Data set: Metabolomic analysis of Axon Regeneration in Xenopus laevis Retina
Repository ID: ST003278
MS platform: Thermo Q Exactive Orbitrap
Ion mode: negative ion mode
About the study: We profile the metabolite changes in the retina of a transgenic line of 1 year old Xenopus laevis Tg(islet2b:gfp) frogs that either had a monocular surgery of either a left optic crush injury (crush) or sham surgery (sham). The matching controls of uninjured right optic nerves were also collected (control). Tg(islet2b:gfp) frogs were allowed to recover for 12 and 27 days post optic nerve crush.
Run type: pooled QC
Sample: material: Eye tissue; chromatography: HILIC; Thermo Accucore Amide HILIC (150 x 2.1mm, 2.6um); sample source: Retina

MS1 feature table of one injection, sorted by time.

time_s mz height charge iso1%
711 94.9239 9.3e3 - -
711 219.0967 4.5e3 - -
711 214.1347 4.4e3 - -
716 105.0182 3.0e4 - -
716 84.9499 2.8e4 - -
716 180.9725 2.7e4 - -
716 128.9586 1.8e4 - -
716 127.0003 1.4e4 - -
716 119.0339 1.4e4 - -
716 248.9606 1.2e4 - -
716 135.9700 6.8e3 - -
716 92.9268 5.2e3 - -
716 262.9764 4.8e3 - -
719 187.8605 4.7e4 - -
719 190.9280 2.3e4 1 7
719 126.8800 6.2e3 - -
722 187.8605 4.7e4 - -
725 92.0058 4.6e4 - -
725 82.9706 4.1e4 - -
725 119.0339 2.5e4 - -
725 190.9279 2.4e4 - -
725 94.9893 1.8e4 - -
725 93.0067 1.5e4 - -
725 170.9436 9.6e3 - -
725 104.9527 8.5e3 - -
725 96.9864 6.7e3 - -
725 190.8940 4.4e3 - -
726 189.8575 4.5e4 - -
726 160.8427 4.1e4 - -
726 180.8990 3.1e4 - -
726 174.9554 2.9e4 - -
726 180.9725 2.5e4 - -
726 194.9149 1.6e4 - -
726 188.9713 1.4e4 - -
726 92.9268 1.3e4 - -
726 164.9266 1.2e4 - -
726 205.8393 1.1e4 - -
726 105.9593 9.4e3 - -
726 94.9239 7.6e3 - -
726 148.0065 7.4e3 - -
726 248.8872 7.0e3 - -
726 212.9789 7.0e3 - -
726 242.9436 6.3e3 - -
726 89.0232 6.0e3 - -
726 129.9748 5.9e3 - -
726 228.9940 5.4e3 - -
726 140.9852 5.1e3 - -
726 344.9793 4.7e3 - -
726 88.0028 4.4e3 - -
726 130.9556 4.4e3 - -
727 255.8223 1.5e4 - -
727 257.8193 1.3e4 - -
727 207.8364 1.2e4 - -
727 244.9855 5.7e3 - -
728 134.8650 7.3e4 - -
728 218.0932 6.9e4 1 14
728 170.8702 6.3e4 - -
728 136.8621 5.1e4 - -
728 204.9438 4.6e4 - -
728 172.8672 4.1e4 - -
728 127.0003 3.1e4 - -
728 248.9606 2.2e4 - -
728 184.8859 2.2e4 - -
728 136.8610 2.1e4 - -
728 201.8017 2.0e4 - -
728 286.0813 1.9e4 1 11
728 155.8733 1.6e4 - -
728 186.8831 1.5e4 - -
728 146.9377 1.5e4 - -
728 158.9903 1.4e4 - -
728 218.9595 1.4e4 - -
728 258.9162 1.3e4 - -
728 381.1605 1.2e4 1 26
728 189.9311 1.1e4 - -
728 186.1031 1.1e4 - -
728 126.8800 1.0e4 - -
728 194.9883 9.6e3 - -
728 182.8962 9.5e3 - -
728 162.8346 9.4e3 - -
728 200.1189 9.1e3 - -
728 214.1347 8.7e3 1 13
728 191.8546 8.7e3 - -
728 219.8551 8.7e3 - -
728 138.8592 8.6e3 - -
728 140.9118 8.4e3 - -
728 262.9764 8.2e3 - -
728 150.9407 7.8e3 - -
728 185.8652 7.7e3 - -
728 174.8643 7.5e3 - -
728 128.8771 7.4e3 - -
728 202.9871 7.0e3 - -
728 316.9483 7.0e3 - -
728 221.8522 6.9e3 - -
728 203.9469 6.9e3 - -
728 119.9459 6.8e3 - -
728 272.9320 6.7e3 - -
728 196.9466 6.5e3 - -
728 167.9310 6.5e3 - -
728 330.9640 6.4e3 - -
728 206.9442 6.2e3 - -
